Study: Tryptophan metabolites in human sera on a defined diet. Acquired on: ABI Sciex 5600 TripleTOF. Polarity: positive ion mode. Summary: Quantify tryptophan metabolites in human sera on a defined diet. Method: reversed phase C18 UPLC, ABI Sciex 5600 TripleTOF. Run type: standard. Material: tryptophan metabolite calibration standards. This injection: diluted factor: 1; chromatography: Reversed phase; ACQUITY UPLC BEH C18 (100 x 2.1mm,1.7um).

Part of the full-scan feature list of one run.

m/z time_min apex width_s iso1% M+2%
84.966 0.65 2.6e3 9 - -
161.029 0.65 2.3e3 9 - -
56.968 0.65 1.6e3 9 - -
61.012 0.65 6.9e2 14 - -
184.906 0.65 5.1e2 14 - -
125.998 0.65 4.3e2 9 - -
110.019 0.65 3.8e2 9 - -
260.969 0.65 3.7e2 16 - -
219.923 0.65 3.5e2 14 - -
162.990 0.65 2.8e2 12 - -
275.924 0.65 2.6e2 37 - -
149.968 0.65 2.5e2 18 - -
187.082 0.69 2.5e2 18 - -
213.149 0.69 2.4e2 9 - -
352.356 0.77 2.3e3 11 - -
353.361 0.77 1.1e3 16 37 -
262.889 0.77 5.6e2 11 - -
129.082 0.77 5.4e2 21 14 -
225.284 0.77 4.6e2 11 27 -
465.505 0.77 4.3e2 11 - -
335.167 0.77 3.7e2 11 - -
258.918 0.77 3.6e2 25 - -
391.335 0.77 3.6e2 21 - -
279.128 0.77 3.5e2 11 - -
358.245 0.77 3.2e2 11 - -
229.243 0.77 3.2e2 11 - -
293.892 0.77 2.9e2 11 - -
217.028 0.77 2.6e2 11 - -
243.914 0.77 2.6e2 32 - -
155.098 0.77 2.5e2 21 - -
122.975 0.77 2.5e2 14 - -
464.496 0.77 2.4e2 14 - -
192.180 0.81 2.9e3 7 - -
162.014 0.81 4.6e2 14 - -
217.885 0.81 2.8e2 11 - -
208.968 0.96 8.4e2 12 - -
190.955 0.96 7.8e2 12 - -
236.967 0.96 7.7e2 9 - -
245.925 0.96 5.7e2 21 - -
167.935 0.96 4.9e2 12 - -
225.986 0.96 3.9e2 18 - -
181.952 0.96 2.9e2 21 - -
196.934 0.96 2.8e2 9 - -
151.937 0.96 2.5e2 9 - -
160.092 1.04 6.5e3 7 - -
191.103 1.04 1.5e3 7 - -
204.089 1.04 1.5e3 7 - -
221.118 1.04 1.5e3 7 - -
79.027 1.19 9.8e4 9 7 12
64.002 1.19 1.4e4 9 - -
195.970 1.19 8.5e3 9 - -
223.969 1.19 5.5e3 7 - -
61.014 1.19 4.2e3 11 - -
98.003 1.19 2.1e3 7 - -
134.970 1.19 2.0e3 7 - -
167.971 1.19 1.6e3 9 - -
133.961 1.19 1.5e3 9 - -
101.012 1.19 1.3e3 7 - -
180.965 1.19 1.2e3 9 - -
162.991 1.19 1.0e3 16 - -
62.021 1.19 7.0e2 7 - -
182.963 1.19 7.0e2 7 - -
193.974 1.19 6.3e2 9 - -
149.958 1.19 5.4e2 7 - -
391.335 1.19 3.3e2 28 - -
136.968 1.19 3.1e2 14 - -
340.914 1.23 9.0e2 9 - -
161.961 1.23 6.9e2 16 - -
371.149 1.23 6.9e2 11 - -
130.021 1.23 3.9e2 14 - -
90.514 1.23 2.5e2 9 - -
205.109 1.42 3.1e2 21 - -
217.885 1.42 2.5e2 32 - -
391.333 1.77 3.8e2 9 - -
258.918 1.77 3.6e2 32 - -
465.508 1.77 3.3e2 9 - -
384.350 1.77 3.1e2 16 - -
354.365 1.77 3.1e2 9 - -
155.098 1.77 2.6e2 69 - -
209.116 2.07 5.7e3 11 17 -
192.087 2.07 5.7e3 11 20 -
136.089 2.07 1.9e3 9 - -
94.073 2.07 1.6e3 9 - -
146.075 2.07 8.4e2 9 - -
163.103 2.07 6.2e2 9 - -
174.074 2.07 5.4e2 11 - -
120.056 2.07 4.9e2 9 - -
150.071 2.07 4.1e2 9 - -
118.076 2.07 2.7e2 9 - -
55.010 2.07 2.5e2 14 - -
164.088 2.07 2.5e2 14 - -
128.982 2.26 3.7e2 34 - -
372.149 2.26 2.9e2 21 - -
127.051 2.26 2.8e2 30 - -
205.110 2.26 2.6e2 32 - -
217.132 2.26 2.4e2 30 - -
352.357 2.30 2.5e3 16 39 11
141.973 2.30 1.1e3 32 - -
195.934 2.30 9.6e2 34 - -
97.976 2.30 9.4e2 34 - -
99.977 2.30 6.9e2 34 - -
225.283 2.30 5.5e2 16 24 -
126.981 2.30 3.7e2 30 - -
384.353 2.30 3.0e2 32 - -
241.913 2.30 2.7e2 32 - -
145.945 2.34 1.3e3 34 14 -
98.970 2.34 9.1e2 32 - -
175.996 2.34 6.2e2 32 - -
465.507 2.34 5.6e2 21 - -
303.920 2.34 5.6e2 12 - -
162.015 2.34 4.9e2 34 20 -
371.150 2.34 4.8e2 12 - -
391.336 2.34 4.5e2 16 - -
262.889 2.34 4.2e2 11 - -
161.029 2.34 3.8e2 16 - -
220.206 2.34 3.6e2 12 - -
313.183 2.34 2.8e2 32 - -
369.363 2.34 2.6e2 14 - -
279.190 2.34 2.5e2 14 - -
160.979 2.34 2.4e2 14 - -
80.055 2.38 1.4e3 161 - -
144.095 2.49 1.0e4 9 - -
145.098 2.49 2.0e3 9 - -
161.124 2.49 7.8e2 9 10 -
391.335 2.65 3.6e2 9 - -
217.885 2.80 3.3e2 28 - -
126.974 2.88 4.8e2 18 - -
358.243 2.88 2.8e2 12 - -
206.047 2.88 2.6e2 60 - -
205.109 2.88 2.5e2 25 - -
303.919 2.95 4.1e2 18 - -
142.980 2.95 3.8e2 21 - -
171.016 2.95 3.8e2 12 - -
371.150 2.95 3.6e2 34 17 -
188.091 3.07 1.8e4 9 - -
144.095 3.07 7.3e2 11 - -
367.349 3.11 2.5e2 28 - -
96.969 3.18 4.9e3 117 - -
130.979 3.18 4.5e3 32 8 -
117.946 3.18 2.9e3 14 - -
352.359 3.18 2.1e3 11 - -
89.947 3.18 2.0e3 147 - -
186.977 3.18 9.9e2 30 - -
353.360 3.18 8.6e2 11 35 -
141.002 3.18 6.8e2 14 - -
225.284 3.18 5.9e2 9 - -
136.075 3.18 5.8e2 120 - -
262.889 3.18 5.7e2 14 - -
391.333 3.18 4.9e2 9 - -
303.921 3.18 4.8e2 14 - -
217.130 3.18 4.6e2 62 - -
220.206 3.18 4.3e2 9 - -
212.904 3.18 3.7e2 11 - -
223.089 3.18 3.2e2 14 - -
465.503 3.18 3.2e2 9 - -
279.192 3.18 3.1e2 11 - -
241.913 3.18 3.1e2 21 - -
383.344 3.18 3.0e2 11 - -
351.350 3.18 2.9e2 18 - -
341.137 3.18 2.8e2 14 - -
153.106 3.18 2.7e2 16 - -
197.147 3.18 2.7e2 18 - -
187.979 3.18 2.6e2 14 - -
271.294 3.18 2.6e2 23 - -
218.892 3.18 2.5e2 9 - -
110.070 3.18 2.5e2 32 - -
121.040 3.18 2.4e2 11 - -
149.038 3.41 6.7e2 30 - -
208.967 3.41 5.7e2 32 - -
236.967 3.41 5.1e2 71 - -
465.504 3.41 4.1e2 7 - -
279.127 3.41 4.0e2 11 - -
258.918 3.41 3.7e2 37 - -
182.982 3.41 3.4e2 11 - -
147.128 3.41 2.7e2 11 - -
276.942 3.41 2.7e2 9 - -
225.285 3.41 2.6e2 41 - -
144.973 3.41 2.5e2 16 - -
234.119 3.41 2.4e2 11 - -
205.110 3.45 2.8e2 39 - -
352.357 3.57 1.6e3 30 37 -
113.973 3.57 8.0e2 76 - -
391.333 3.57 4.7e2 12 - -
135.959 3.57 3.2e2 32 - -
171.016 3.57 3.2e2 46 - -
225.985 3.57 2.9e2 32 - -
160.982 3.57 2.7e2 12 - -
371.366 3.57 2.6e2 21 - -
158.978 3.61 4.1e3 34 - -
107.960 3.61 2.9e2 44 - -
219.200 3.64 3.4e2 46 - -
153.072 3.64 3.2e2 9 - -
214.920 3.64 2.5e2 18 - -
223.932 3.64 2.4e2 53 - -
465.505 3.68 4.1e2 16 - -
313.183 3.68 3.0e2 34 - -
239.177 3.68 2.8e2 16 - -
118.097 3.76 4.7e2 34 - -
341.136 3.76 4.3e2 18 - -
171.099 3.76 3.1e2 32 - -
